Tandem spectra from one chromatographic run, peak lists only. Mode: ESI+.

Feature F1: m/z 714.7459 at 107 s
peak_mz 122.925 abundance 100,
peak_mz 190.912 abundance 41,
peak_mz 206.886 abundance 33,
peak_mz 242.926 abundance 6,
peak_mz 258.900 abundance 69,
peak_mz 258.927 abundance 4,
peak_mz 274.873 abundance 97,
peak_mz 290.847 abundance 8,
peak_mz 342.859 abundance 11,
peak_mz 394.874 abundance 4,
peak_mz 410.849 abundance 7

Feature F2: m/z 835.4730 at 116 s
peak_mz 383.248 abundance 10,
peak_mz 447.186 abundance 100,
peak_mz 449.202 abundance 57

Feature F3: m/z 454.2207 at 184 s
peak_mz 148.053 abundance 16,
peak_mz 204.115 abundance 8,
peak_mz 220.110 abundance 12,
peak_mz 292.168 abundance 87,
peak_mz 382.165 abundance 6,
peak_mz 454.221 abundance 100

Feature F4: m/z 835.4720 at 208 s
peak_mz 383.249 abundance 14,
peak_mz 447.186 abundance 100,
peak_mz 449.201 abundance 61

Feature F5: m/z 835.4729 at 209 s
peak_mz 383.248 abundance 14,
peak_mz 447.186 abundance 100,
peak_mz 449.202 abundance 63

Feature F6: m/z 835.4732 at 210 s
peak_mz 383.248 abundance 11,
peak_mz 447.186 abundance 100,
peak_mz 449.202 abundance 66,
peak_mz 835.476 abundance 5

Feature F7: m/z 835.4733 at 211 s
peak_mz 383.249 abundance 14,
peak_mz 447.186 abundance 100,
peak_mz 447.249 abundance 5,
peak_mz 449.201 abundance 58

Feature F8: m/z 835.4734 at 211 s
peak_mz 82.923 abundance 5,
peak_mz 383.248 abundance 12,
peak_mz 415.356 abundance 4,
peak_mz 428.672 abundance 5,
peak_mz 447.186 abundance 100,
peak_mz 449.202 abundance 58,
peak_mz 746.309 abundance 7

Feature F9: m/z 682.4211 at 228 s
peak_mz 55.077 abundance 4,
peak_mz 70.924 abundance 5,
peak_mz 75.875 abundance 5,
peak_mz 134.081 abundance 6,
peak_mz 186.128 abundance 17,
peak_mz 403.274 abundance 100,
peak_mz 467.899 abundance 7,
peak_mz 528.531 abundance 6,
peak_mz 548.787 abundance 6,
peak_mz 550.975 abundance 5,
peak_mz 670.423 abundance 8

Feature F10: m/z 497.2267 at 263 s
peak_mz 291.190 abundance 4,
peak_mz 295.181 abundance 100,
peak_mz 317.163 abundance 20,
peak_mz 335.180 abundance 12,
peak_mz 497.227 abundance 64

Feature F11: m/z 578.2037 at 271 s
peak_mz 201.165 abundance 9,
peak_mz 215.973 abundance 7,
peak_mz 218.073 abundance 7,
peak_mz 233.983 abundance 12,
peak_mz 251.992 abundance 10,
peak_mz 258.055 abundance 9,
peak_mz 275.993 abundance 100,
peak_mz 277.001 abundance 12,
peak_mz 287.993 abundance 13,
peak_mz 298.051 abundance 10,
peak_mz 300.066 abundance 20,
peak_mz 358.070 abundance 16,
peak_mz 360.014 abundance 16,
peak_mz 378.024 abundance 37

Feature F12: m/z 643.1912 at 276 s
peak_mz 231.017 abundance 5,
peak_mz 261.028 abundance 32,
peak_mz 279.039 abundance 68,
peak_mz 291.040 abundance 8,
peak_mz 309.049 abundance 7,
peak_mz 321.049 abundance 100,
peak_mz 387.096 abundance 16,
peak_mz 507.139 abundance 18

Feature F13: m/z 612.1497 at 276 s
peak_mz 55.935 abundance 4,
peak_mz 215.971 abundance 6,
peak_mz 230.024 abundance 5,
peak_mz 233.980 abundance 5,
peak_mz 235.978 abundance 4,
peak_mz 275.993 abundance 100,
peak_mz 277.001 abundance 88,
peak_mz 295.010 abundance 21,
peak_mz 302.007 abundance 5,
peak_mz 303.990 abundance 5,
peak_mz 336.014 abundance 18,
peak_mz 337.023 abundance 16,
peak_mz 338.030 abundance 10,
peak_mz 396.035 abundance 24

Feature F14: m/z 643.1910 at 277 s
peak_mz 170.996 abundance 6,
peak_mz 231.018 abundance 7,
peak_mz 233.968 abundance 4,
peak_mz 255.052 abundance 5,
peak_mz 261.028 abundance 33,
peak_mz 279.039 abundance 64,
peak_mz 291.039 abundance 9,
peak_mz 306.816 abundance 5,
peak_mz 309.049 abundance 6,
peak_mz 321.049 abundance 100,
peak_mz 387.097 abundance 18,
peak_mz 507.138 abundance 21,
peak_mz 590.669 abundance 5,
peak_mz 617.710 abundance 4

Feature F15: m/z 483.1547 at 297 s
peak_mz 98.976 abundance 6,
peak_mz 158.997 abundance 10,
peak_mz 177.007 abundance 5,
peak_mz 201.008 abundance 7,
peak_mz 219.018 abundance 43,
peak_mz 225.044 abundance 100,
peak_mz 237.028 abundance 44,
peak_mz 243.054 abundance 30,
peak_mz 257.068 abundance 4,
peak_mz 275.097 abundance 7,
peak_mz 317.089 abundance 89,
peak_mz 335.105 abundance 11,
peak_mz 345.084 abundance 5,
peak_mz 437.147 abundance 19

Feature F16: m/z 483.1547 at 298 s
peak_mz 98.976 abundance 5,
peak_mz 158.996 abundance 9,
peak_mz 173.048 abundance 5,
peak_mz 215.059 abundance 6,
peak_mz 219.018 abundance 33,
peak_mz 225.043 abundance 64,
peak_mz 237.028 abundance 39,
peak_mz 243.055 abundance 19,
peak_mz 275.095 abundance 6,
peak_mz 317.089 abundance 100,
peak_mz 335.104 abundance 11,
peak_mz 345.085 abundance 5,
peak_mz 437.146 abundance 21,
peak_mz 483.155 abundance 6

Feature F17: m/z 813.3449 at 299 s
peak_mz 200.044 abundance 7,
peak_mz 218.070 abundance 27,
peak_mz 219.018 abundance 9,
peak_mz 225.043 abundance 5,
peak_mz 227.075 abundance 6,
peak_mz 308.102 abundance 35,
peak_mz 315.091 abundance 6,
peak_mz 326.128 abundance 9,
peak_mz 416.159 abundance 100,
peak_mz 416.661 abundance 90,
peak_mz 417.163 abundance 50,
peak_mz 417.665 abundance 8,
peak_mz 435.133 abundance 24,
peak_mz 436.136 abundance 9

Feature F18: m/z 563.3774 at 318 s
peak_mz 58.977 abundance 4,
peak_mz 127.011 abundance 5,
peak_mz 131.107 abundance 5,
peak_mz 177.089 abundance 100,
peak_mz 182.123 abundance 6,
peak_mz 193.120 abundance 12,
peak_mz 207.099 abundance 78,
peak_mz 223.130 abundance 48,
peak_mz 240.088 abundance 5,
peak_mz 247.846 abundance 5,
peak_mz 253.141 abundance 61,
peak_mz 283.152 abundance 27,
peak_mz 329.194 abundance 13

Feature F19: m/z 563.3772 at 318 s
peak_mz 177.089 abundance 100,
peak_mz 193.120 abundance 9,
peak_mz 206.097 abundance 6,
peak_mz 207.099 abundance 96,
peak_mz 223.130 abundance 48,
peak_mz 244.169 abundance 6,
peak_mz 253.141 abundance 74,
peak_mz 270.981 abundance 6,
peak_mz 283.151 abundance 30,
peak_mz 299.183 abundance 8,
peak_mz 329.194 abundance 10,
peak_mz 362.957 abundance 7,
peak_mz 420.723 abundance 7

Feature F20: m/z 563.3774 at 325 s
peak_mz 53.971 abundance 5,
peak_mz 82.918 abundance 7,
peak_mz 94.033 abundance 5,
peak_mz 177.089 abundance 99,
peak_mz 193.120 abundance 8,
peak_mz 207.099 abundance 100,
peak_mz 223.131 abundance 63,
peak_mz 253.141 abundance 83,
peak_mz 270.991 abundance 9,
peak_mz 283.150 abundance 29,
peak_mz 329.195 abundance 9,
peak_mz 420.767 abundance 10

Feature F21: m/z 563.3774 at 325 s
peak_mz 82.907 abundance 4,
peak_mz 177.088 abundance 93,
peak_mz 193.120 abundance 11,
peak_mz 207.099 abundance 100,
peak_mz 223.130 abundance 64,
peak_mz 253.141 abundance 84,
peak_mz 255.977 abundance 6,
peak_mz 270.975 abundance 7,
peak_mz 283.151 abundance 22,
peak_mz 299.183 abundance 6,
peak_mz 329.192 abundance 25,
peak_mz 369.225 abundance 10,
peak_mz 420.749 abundance 7,
peak_mz 420.799 abundance 8

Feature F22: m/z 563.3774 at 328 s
peak_mz 82.922 abundance 5,
peak_mz 177.088 abundance 79,
peak_mz 193.120 abundance 10,
peak_mz 207.099 abundance 100,
peak_mz 223.130 abundance 52,
peak_mz 253.141 abundance 68,
peak_mz 283.150 abundance 23,
peak_mz 329.193 abundance 15,
peak_mz 333.663 abundance 8,
peak_mz 420.783 abundance 5,
peak_mz 422.420 abundance 5

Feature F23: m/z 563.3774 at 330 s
peak_mz 177.089 abundance 94,
peak_mz 193.120 abundance 12,
peak_mz 207.099 abundance 100,
peak_mz 223.131 abundance 61,
peak_mz 225.111 abundance 5,
peak_mz 253.141 abundance 69,
peak_mz 271.020 abundance 7,
peak_mz 283.152 abundance 28,
peak_mz 329.195 abundance 18,
peak_mz 333.674 abundance 7,
peak_mz 369.225 abundance 8,
peak_mz 460.763 abundance 5,
peak_mz 528.246 abundance 4

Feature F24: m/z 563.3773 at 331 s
peak_mz 162.977 abundance 4,
peak_mz 177.089 abundance 99,
peak_mz 193.120 abundance 10,
peak_mz 207.099 abundance 100,
peak_mz 223.130 abundance 52,
peak_mz 253.141 abundance 66,
peak_mz 283.151 abundance 38,
peak_mz 329.194 abundance 21,
peak_mz 333.666 abundance 13,
peak_mz 344.243 abundance 5,
peak_mz 369.225 abundance 8

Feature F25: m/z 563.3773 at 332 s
peak_mz 82.918 abundance 5,
peak_mz 177.088 abundance 87,
peak_mz 193.120 abundance 14,
peak_mz 207.099 abundance 100,
peak_mz 223.130 abundance 49,
peak_mz 253.141 abundance 65,
peak_mz 270.966 abundance 5,
peak_mz 270.991 abundance 5,
peak_mz 283.152 abundance 27,
peak_mz 329.193 abundance 14,
peak_mz 369.222 abundance 6,
peak_mz 420.683 abundance 7

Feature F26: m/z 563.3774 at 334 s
peak_mz 177.088 abundance 91,
peak_mz 193.120 abundance 7,
peak_mz 207.099 abundance 100,
peak_mz 223.130 abundance 46,
peak_mz 253.141 abundance 66,
peak_mz 271.034 abundance 4,
peak_mz 283.152 abundance 20,
peak_mz 329.194 abundance 16,
peak_mz 331.828 abundance 4,
peak_mz 333.660 abundance 10,
peak_mz 333.715 abundance 4,
peak_mz 359.893 abundance 4,
peak_mz 369.224 abundance 4,
peak_mz 420.727 abundance 5

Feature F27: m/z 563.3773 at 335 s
peak_mz 131.107 abundance 6,
peak_mz 177.089 abundance 86,
peak_mz 193.120 abundance 13,
peak_mz 207.099 abundance 100,
peak_mz 223.131 abundance 50,
peak_mz 253.141 abundance 68,
peak_mz 283.152 abundance 25,
peak_mz 299.180 abundance 5,
peak_mz 329.194 abundance 14,
peak_mz 333.663 abundance 6,
peak_mz 369.227 abundance 4

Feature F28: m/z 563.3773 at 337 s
peak_mz 177.088 abundance 95,
peak_mz 193.120 abundance 12,
peak_mz 207.099 abundance 100,
peak_mz 223.131 abundance 42,
peak_mz 253.141 abundance 61,
peak_mz 270.995 abundance 5,
peak_mz 283.152 abundance 27,
peak_mz 299.183 abundance 5,
peak_mz 329.193 abundance 14,
peak_mz 333.656 abundance 7,
peak_mz 369.225 abundance 6,
peak_mz 420.796 abundance 5

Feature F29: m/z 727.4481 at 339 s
peak_mz 74.937 abundance 2,
peak_mz 82.917 abundance 3,
peak_mz 83.951 abundance 3,
peak_mz 117.086 abundance 3,
peak_mz 157.193 abundance 3,
peak_mz 192.133 abundance 3,
peak_mz 243.764 abundance 3,
peak_mz 270.979 abundance 4,
peak_mz 416.933 abundance 4,
peak_mz 424.249 abundance 21,
peak_mz 593.170 abundance 3,
peak_mz 613.441 abundance 3,
peak_mz 727.447 abundance 100

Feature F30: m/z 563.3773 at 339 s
peak_mz 177.089 abundance 98,
peak_mz 193.120 abundance 11,
peak_mz 207.099 abundance 100,
peak_mz 223.130 abundance 55,
peak_mz 251.125 abundance 4,
peak_mz 253.141 abundance 68,
peak_mz 283.151 abundance 22,
peak_mz 299.181 abundance 6,
peak_mz 329.192 abundance 14,
peak_mz 420.724 abundance 5

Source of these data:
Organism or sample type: Lobelia cardinalis
MS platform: Orbitrap Fusion
Study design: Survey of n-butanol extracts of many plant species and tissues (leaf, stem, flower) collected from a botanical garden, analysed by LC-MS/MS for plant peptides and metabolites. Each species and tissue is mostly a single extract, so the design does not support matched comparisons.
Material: stem
Setting: botanical garden, adult live plants
Title: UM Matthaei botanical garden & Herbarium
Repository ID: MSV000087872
